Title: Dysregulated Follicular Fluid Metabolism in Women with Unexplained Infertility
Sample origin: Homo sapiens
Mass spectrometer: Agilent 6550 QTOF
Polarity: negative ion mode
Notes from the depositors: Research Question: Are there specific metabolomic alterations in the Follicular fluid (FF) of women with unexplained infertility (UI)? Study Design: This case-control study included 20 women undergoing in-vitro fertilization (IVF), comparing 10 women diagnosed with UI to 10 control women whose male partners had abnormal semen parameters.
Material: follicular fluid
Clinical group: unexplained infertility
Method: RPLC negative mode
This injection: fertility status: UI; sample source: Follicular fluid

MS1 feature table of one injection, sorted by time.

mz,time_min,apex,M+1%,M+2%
951.0291,14.98,2.7e3,-,-
985.0322,14.98,2.6e3,-,-
185.0022,14.98,1.9e3,-,-
318.7425,15.00,1.5e3,-,-
554.3015,15.00,1.3e3,-,-
556.5716,15.07,1.4e3,-,-
140.9177,15.07,1.4e3,-,-
965.0296,15.12,2.6e3,-,-
266.7781,15.12,1.9e3,-,-
612.5308,15.18,1.4e3,-,-
939.0263,15.22,2.6e3,-,-
326.7569,15.29,1.4e3,-,-
436.6586,15.37,1.1e3,-,-
173.0022,15.39,1.9e3,-,-
272.7946,15.39,1.4e3,-,-
955.0304,15.45,2.5e3,-,-
989.0291,15.57,2.4e3,-,-
345.0870,15.57,1.4e3,-,-
438.6557,15.57,1.4e3,-,-
195.0039,15.65,2.1e3,-,-
208.8441,15.65,1.7e3,-,-
266.7784,15.77,2.0e3,-,-
580.8030,15.77,1.3e3,-,-
897.0272,15.84,2.8e3,-,-
314.7249,15.84,1.3e3,-,-
251.0913,15.94,1.5e3,-,-
925.0277,16.05,2.8e3,-,-
326.7576,16.09,1.5e3,-,-
185.0026,16.17,1.8e3,-,-
612.5281,16.17,1.2e3,-,-
881.0254,16.27,2.8e3,-,-
223.0199,16.27,2.1e3,-,-
204.8243,16.27,1.7e3,-,-
554.5724,16.30,1.3e3,-,-
132.9903,16.43,2.7e3,-,-
933.0283,16.43,2.7e3,-,-
983.0304,16.43,2.4e3,-,-
195.0053,16.43,1.7e3,-,-
165.0165,16.43,1.4e3,-,-
184.9847,16.49,2.8e3,-,-
981.0312,16.49,2.5e3,-,-
973.0321,16.49,2.5e3,-,-
993.0321,16.49,2.3e3,-,-
321.2092,16.49,1.7e3,-,-
143.8864,16.63,2.7e3,-,-
314.7250,16.63,2.6e3,-,-
135.8936,16.63,2.6e3,-,-
240.7883,16.63,2.3e3,-,-
140.9176,16.63,2.2e3,-,-
316.7217,16.63,2.2e3,-,-
157.8623,16.63,2.2e3,-,-
187.8710,16.70,2.3e3,-,-
126.9038,16.70,2.1e3,-,-
165.8364,16.70,2.0e3,-,-
988.9329,16.70,1.9e3,-,-
203.7982,16.76,2.5e3,-,-
847.6399,16.76,2.0e3,-,-
888.9394,16.76,1.8e3,-,-
793.5354,16.76,1.7e3,-,-
737.5343,16.80,2.5e3,-,-
816.5312,16.80,1.9e3,-,-
788.9451,16.80,1.7e3,-,-
818.5394,16.80,1.5e3,-,-
838.9423,16.80,1.5e3,-,-
377.2561,16.90,8.9e2,-,-
266.7960,16.93,1.3e3,-,-
568.3600,16.93,8.3e2,-,-
616.2813,16.93,7.4e2,-,-
604.3017,16.93,5.5e2,-,-
588.2591,16.97,2.3e3,-,-
506.3226,16.97,2.1e3,28,-
528.3031,16.97,1.8e3,38,-
590.2553,16.97,1.2e3,-,-
255.2319,16.97,1.1e3,-,-
602.3002,16.97,9.9e2,-,-
642.1981,16.97,9.7e2,-,-
238.9926,16.97,8.3e2,-,-
154.0612,16.97,6.0e2,-,-
108.9012,17.01,1.0e3,-,-
202.8013,17.01,7.1e2,-,-
326.9908,17.06,8.4e2,-,-
234.7996,17.06,5.8e2,-,-
270.7933,17.06,4.3e2,-,-
145.8818,17.06,4.1e2,-,-
191.8154,17.10,4.5e2,-,-
143.8652,17.13,6.8e2,-,-
159.0064,17.13,4.9e2,-,-
145.0073,17.13,4.8e2,-,-
266.9863,17.15,1.1e3,-,-
195.0044,17.15,4.8e2,-,-
111.0056,17.15,3.5e2,-,-
118.0288,17.19,9.3e2,-,-
265.8503,17.19,4.9e2,-,-
188.9935,17.19,4.6e2,-,-
170.9863,17.23,1.2e3,-,-
127.0016,17.23,4.4e2,-,-
264.7784,17.24,8.3e2,-,-
244.9823,17.24,3.7e2,-,-
198.9535,17.26,1.1e3,-,-
263.8513,17.26,7.8e2,-,-
200.9953,17.26,7.6e2,-,-
216.9892,17.26,7.3e2,-,-
208.9838,17.26,5.8e2,-,-
232.7983,17.26,3.4e2,-,-
299.0129,17.28,7.2e2,-,-
186.9963,17.28,6.8e2,-,-
256.9876,17.28,5.6e2,-,-
258.9203,17.28,4.1e2,-,-
269.0045,17.31,5.2e2,-,-
348.8875,17.31,4.6e2,-,-
265.8468,17.31,4.4e2,-,-
135.8939,17.33,4.2e2,-,-
236.7989,17.33,4.0e2,-,-
110.9233,17.33,3.2e2,-,-
202.9244,17.34,7.4e2,-,-
208.9350,17.34,4.2e2,-,-
188.9967,17.34,4.1e2,-,-
174.9992,17.34,3.5e2,-,-
178.9233,17.36,1.4e3,-,-
280.9820,17.36,5.9e2,-,-
186.9558,17.36,5.1e2,-,-
155.9230,17.36,4.9e2,-,-
140.9500,17.39,2.7e3,-,-
226.8669,17.39,2.2e3,-,-
136.8618,17.39,1.5e3,-,-
236.8953,17.39,1.1e3,-,-
148.8895,17.41,2.2e3,-,-
156.9200,17.41,1.9e3,-,-
131.9354,17.41,1.8e3,-,-
178.8818,17.41,1.4e3,-,-
230.8615,17.41,9.6e2,-,-
180.9863,17.41,9.1e2,-,-
184.9554,17.41,6.3e2,-,-
204.9208,17.41,6.1e2,-,-
218.9832,17.41,4.1e2,-,-
157.9192,17.41,4.1e2,-,-
270.9841,17.41,4.0e2,-,-
192.8921,17.42,2.3e3,-,-
228.8635,17.42,2.0e3,-,-
176.8854,17.42,1.6e3,-,-
194.8942,17.42,1.4e3,-,-
133.9325,17.42,1.0e3,-,-
186.8731,17.42,8.2e2,-,-
200.9607,17.42,7.9e2,-,-
139.9535,17.42,7.5e2,-,-
175.9297,17.42,6.5e2,-,-
172.9561,17.42,4.9e2,-,-
377.0824,17.42,4.4e2,-,-
191.8993,17.42,4.2e2,-,-
190.8902,17.44,2.2e3,-,-
136.9130,17.44,9.6e2,-,-
180.8784,17.44,7.8e2,-,-
220.9805,17.44,6.3e2,-,-
142.9913,17.44,5.4e2,-,-
177.9244,17.44,4.7e2,-,-
212.8574,17.44,4.1e2,-,-
166.9263,17.44,3.5e2,-,-
196.9818,17.46,5.9e2,-,-
332.9193,17.46,5.9e2,-,-
114.9288,17.46,4.0e2,-,-
266.8002,17.46,3.4e2,-,-
225.8455,17.47,5.0e2,-,-
222.8470,17.47,4.8e2,-,-
256.8219,17.47,4.1e2,-,-
193.8976,17.47,3.4e2,-,-
200.9202,17.49,1.2e3,-,-
152.9770,17.49,1.2e3,-,-
122.9845,17.49,5.5e2,-,-
121.0290,17.49,3.8e2,-,-
223.8393,17.51,1.5e3,-,-
149.9026,17.51,5.0e2,-,-
164.9275,17.52,5.1e2,-,-
264.7788,17.52,4.4e2,-,-
167.8350,17.52,3.3e2,-,-
189.8675,17.52,3.0e2,-,-
168.8517,17.54,1.5e3,-,-
168.9478,17.54,1.3e3,-,-
180.9728,17.54,9.9e2,-,-
207.8350,17.54,8.3e2,-,-
214.9208,17.54,5.0e2,-,-
186.9139,17.54,4.8e2,-,-
209.8313,17.54,3.5e2,-,-
216.9880,17.54,3.3e2,-,-
130.9238,17.56,2.7e3,-,-
166.8557,17.56,1.5e3,-,-
205.8377,17.56,8.4e2,-,-
220.8480,17.56,8.3e2,-,-
159.8574,17.56,5.4e2,-,-
278.9396,17.56,4.3e2,-,-
144.9450,17.59,1.6e3,-,-
212.8939,17.59,1.6e3,-,-
192.8862,17.59,1.5e3,-,-
331.9209,17.59,8.0e2,-,-
122.9814,17.59,5.2e2,-,-
138.9444,17.59,4.9e2,-,-
194.9274,17.61,2.5e3,-,-
218.9291,17.61,1.5e3,-,-
158.9500,17.61,1.5e3,-,-
114.9534,17.61,9.4e2,-,-
268.9113,17.61,8.6e2,-,-
